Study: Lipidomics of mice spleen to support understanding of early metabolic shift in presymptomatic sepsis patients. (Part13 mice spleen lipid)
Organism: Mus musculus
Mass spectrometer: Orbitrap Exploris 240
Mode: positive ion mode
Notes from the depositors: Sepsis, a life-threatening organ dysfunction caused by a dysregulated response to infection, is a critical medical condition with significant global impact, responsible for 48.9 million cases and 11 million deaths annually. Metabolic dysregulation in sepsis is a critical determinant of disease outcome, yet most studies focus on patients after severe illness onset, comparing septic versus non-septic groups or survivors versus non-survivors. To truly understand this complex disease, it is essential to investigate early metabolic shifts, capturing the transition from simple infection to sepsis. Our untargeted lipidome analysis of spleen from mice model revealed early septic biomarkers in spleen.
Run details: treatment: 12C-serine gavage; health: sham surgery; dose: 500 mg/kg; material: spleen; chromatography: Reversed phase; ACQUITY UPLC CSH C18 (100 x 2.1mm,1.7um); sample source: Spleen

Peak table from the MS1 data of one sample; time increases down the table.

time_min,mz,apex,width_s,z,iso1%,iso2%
1.00,425.775,4.4e5,8,2,59,-
1.00,468.308,3.1e5,7,1,25,-
1.00,452.394,2.0e5,12,-,-,-
1.00,269.247,1.9e5,4,-,-,-
1.01,674.505,2.0e6,5,1,34,9
1.01,494.324,1.7e6,7,1,27,7
1.01,834.578,1.7e6,3,1,43,14
1.01,442.295,1.4e6,3,1,28,-
1.01,369.206,5.4e5,3,1,24,-
1.01,305.168,2.9e5,3,-,-,-
1.02,633.351,5.3e5,4,1,32,40
1.02,352.306,4.7e5,9,-,-,-
1.02,285.161,3.0e5,3,-,-,-
1.02,229.099,2.8e5,3,-,-,-
1.02,426.306,2.6e5,5,2,38,-
1.03,850.542,9.6e5,7,1,47,15
1.03,507.369,1.9e5,3,2,45,-
1.04,782.483,5.6e5,13,2,72,-
1.04,416.337,5.2e5,4,1,30,-
1.04,566.322,4.6e5,4,1,29,-
1.04,430.404,3.7e5,3,-,-,-
1.04,277.216,3.2e5,5,-,-,-
1.04,356.288,3.1e5,5,-,-,-
1.04,355.203,3.0e5,4,-,-,-
1.04,408.368,2.7e5,10,1,19,-
1.04,316.321,2.6e5,8,-,-,-
1.04,628.293,2.4e5,5,-,-,-
1.04,515.261,2.2e5,3,-,-,-
1.04,485.356,2.1e5,5,2,73,-
1.05,521.657,4.9e5,7,3,81,-
1.05,441.330,2.0e5,5,2,84,-
1.05,398.326,1.9e5,5,-,-,-
1.05,505.078,1.8e5,9,-,-,-
1.06,672.767,4.6e5,8,-,-,-
1.06,420.154,3.6e5,5,-,-,-
1.07,355.070,2.1e6,3,1,30,14
1.07,202.078,2.1e6,5,1,11,-
1.07,225.060,2.0e6,4,-,-,-
1.07,301.058,1.6e6,3,1,18,-
1.07,227.022,9.0e5,4,-,-,-
1.07,248.059,8.4e5,3,-,-,-
1.07,781.982,8.0e5,12,-,-,-
1.07,282.051,6.7e5,4,-,-,-
1.07,207.032,6.2e5,3,-,-,-
1.07,448.186,5.3e5,3,1,30,-
1.07,550.374,4.8e5,3,-,-,-
1.07,203.086,4.7e5,4,-,-,-
1.07,226.042,3.8e5,3,-,-,-
1.07,322.078,3.8e5,3,-,-,-
1.07,283.030,3.6e5,3,-,-,-
1.07,406.138,3.5e5,3,1,37,-
1.07,227.040,3.2e5,3,-,-,-
1.07,341.109,3.0e5,3,-,-,-
1.07,864.626,2.8e5,4,1,38,-
1.07,250.038,2.6e5,4,-,-,-
1.07,476.337,2.5e5,4,-,-,-
1.07,478.177,2.4e5,4,-,-,-
1.07,393.107,2.1e5,3,-,-,-
1.07,228.022,2.1e5,2,-,-,-
1.07,604.292,2.1e5,3,-,-,-
1.07,255.944,2.0e5,35,-,-,-
1.07,228.269,1.9e5,5,-,-,-
1.07,357.050,1.7e5,5,-,-,-
1.08,570.356,1.5e6,3,1,36,-
1.08,443.236,1.3e6,3,1,24,-
1.08,572.335,6.4e5,4,-,-,-
1.08,283.048,3.5e5,4,-,-,-
1.08,820.599,3.3e5,5,1,54,-
1.08,403.248,2.4e5,3,-,-,-
1.08,463.343,2.2e5,5,2,55,-
1.08,504.576,1.9e5,8,-,-,-
1.08,996.603,1.7e5,5,-,-,-
1.09,776.573,6.3e5,5,1,48,-
1.09,233.190,5.4e5,3,-,-,-
1.10,335.279,1.1e6,4,1,21,-
1.10,620.358,1.1e6,4,1,42,-
1.10,564.295,8.3e5,4,1,35,-
1.10,732.547,6.7e5,6,1,37,-
1.10,442.353,5.8e5,4,-,-,-
1.10,592.327,4.5e5,3,-,-,-
1.10,547.269,2.7e5,3,1,57,-
1.10,303.232,2.0e5,5,-,-,-
1.12,332.331,1.0e6,4,1,26,-
1.12,672.434,3.8e5,7,-,-,-
1.13,410.348,1.7e6,5,1,23,4
1.13,424.342,1.6e6,4,1,24,-
1.13,688.521,7.7e5,6,1,36,12
1.13,291.253,7.4e5,3,1,14,-
1.13,478.293,6.1e5,3,1,22,-
1.13,528.308,5.8e5,3,1,27,-
1.13,335.133,4.5e5,4,-,-,-
1.13,384.347,3.0e5,3,-,-,-
1.13,673.101,3.0e5,9,-,-,-
1.13,397.054,2.8e5,7,-,-,-
1.13,504.827,2.4e5,9,-,-,-
1.14,393.321,5.4e5,5,1,17,-
1.14,547.315,1.7e5,4,-,-,-
1.15,422.384,2.4e5,5,1,24,-
1.16,349.295,1.2e6,5,1,19,-
1.16,644.494,7.7e5,5,1,39,-
